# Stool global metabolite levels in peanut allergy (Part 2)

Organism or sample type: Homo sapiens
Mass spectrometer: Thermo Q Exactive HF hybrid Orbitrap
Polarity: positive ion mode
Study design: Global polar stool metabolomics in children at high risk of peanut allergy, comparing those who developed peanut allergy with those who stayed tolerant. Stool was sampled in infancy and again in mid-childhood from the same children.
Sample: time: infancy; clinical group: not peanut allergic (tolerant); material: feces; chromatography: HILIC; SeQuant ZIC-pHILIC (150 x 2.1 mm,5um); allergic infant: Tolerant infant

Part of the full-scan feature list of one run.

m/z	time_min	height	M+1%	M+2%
342.1543	6.46	8.4e4	-	-
200.0921	6.48	4.2e5	-	-
148.0972	6.48	3.9e5	-	-
226.1284	6.48	3.8e5	-	-
171.1495	6.48	3.6e5	-	-
253.1172	6.48	2.1e5	-	-
163.1332	6.48	2.0e5	-	-
190.0501	6.48	1.8e5	-	-
126.0666	6.48	1.7e5	-	-
505.2973	6.48	1.5e5	-	-
233.1125	6.48	1.4e5	-	-
230.0428	6.48	1.4e5	-	-
142.0616	6.48	1.2e5	-	-
172.0608	6.48	1.2e5	-	-
334.0725	6.48	1.2e5	-	-
300.0885	6.48	1.1e5	-	-
192.0869	6.48	1.1e5	-	-
143.0708	6.48	1.1e5	-	-
286.1658	6.48	1.0e5	-	-
328.1405	6.48	8.2e4	-	-
348.1422	6.48	8.2e4	-	-
334.1837	6.48	8.1e4	-	-
127.0159	6.51	5.4e5	-	-
132.1023	6.51	3.8e5	-	-
246.1440	6.51	3.5e5	-	-
474.1796	6.51	3.2e5	22	-
347.0963	6.51	3.0e5	17	-
434.2380	6.51	2.6e5	-	-
113.0603	6.51	2.5e5	-	-
232.1173	6.51	2.3e5	-	-
229.0690	6.51	2.1e5	-	-
130.0867	6.51	2.0e5	-	-
149.0813	6.51	1.8e5	-	-
177.1027	6.51	1.7e5	-	-
158.1179	6.51	1.6e5	-	-
72.0815	6.51	1.6e5	-	-
131.0707	6.51	1.4e5	-	-
204.1237	6.51	1.3e5	-	-
253.1495	6.51	1.2e5	54	-
110.0719	6.51	1.0e5	-	-
307.1157	6.51	9.6e4	-	-
216.0871	6.51	8.9e4	-	-
173.0925	6.51	8.5e4	-	-
328.1369	6.51	8.2e4	-	-
151.0969	6.51	8.2e4	-	-
234.1329	6.53	1.3e5	-	-
180.1598	6.53	8.6e4	-	-
312.1455	6.56	9.7e4	-	-
247.1120	6.58	1.6e5	-	-
234.1345	6.58	1.3e5	-	-
588.1807	6.58	8.5e4	-	-
347.0932	6.60	2.7e5	18	-
130.0868	6.60	1.1e5	-	-
175.1159	6.60	1.0e5	-	-
282.1017	6.60	1.0e5	-	-
215.1035	6.60	9.3e4	-	-
233.1143	6.60	9.3e4	-	-
167.0697	6.60	8.8e4	-	-
169.0611	6.60	8.5e4	-	-
227.0529	6.63	2.6e5	-	-
220.1375	6.63	2.2e5	-	-
227.1032	6.63	2.0e5	-	-
307.1006	6.63	1.5e5	-	-
249.1257	6.63	9.9e4	-	-
453.1023	6.63	8.8e4	-	-
240.0868	6.67	3.9e5	12	-
156.0658	6.67	3.3e5	-	-
474.1840	6.67	3.0e5	-	-
182.1027	6.67	2.4e5	-	-
307.1036	6.67	2.1e5	-	-
115.0699	6.67	2.0e5	-	-
186.0765	6.67	1.3e5	-	-
488.1995	6.67	1.3e5	-	-
488.1950	6.67	1.2e5	-	-
453.0979	6.67	1.0e5	-	-
211.0605	6.67	8.9e4	-	-
161.0811	6.67	8.8e4	-	-
175.0605	6.67	8.2e4	-	-
323.0987	6.69	2.8e5	-	-
280.1374	6.69	1.4e5	-	-
282.0989	6.69	1.2e5	-	-
343.1411	6.69	9.4e4	-	-
249.1278	6.69	9.0e4	-	-
98.0606	6.69	8.6e4	-	-
165.0764	6.69	8.3e4	-	-
344.2050	6.72	1.3e5	-	-
159.0768	6.72	8.5e4	-	-
440.1591	6.74	2.6e5	19	-
100.0399	6.74	1.9e5	-	-
439.1319	6.74	1.8e5	-	-
146.0491	6.74	1.1e5	-	-
194.0849	6.74	1.0e5	-	-
100.1127	6.74	1.0e5	-	-
439.1582	6.74	9.6e4	-	-
306.1924	6.74	9.2e4	-	-
95.0609	6.74	8.2e4	-	-
851.2626	6.77	5.6e5	-	-
255.1458	6.77	3.8e5	-	-
242.1536	6.77	3.5e5	17	-
415.1467	6.77	1.5e5	-	-
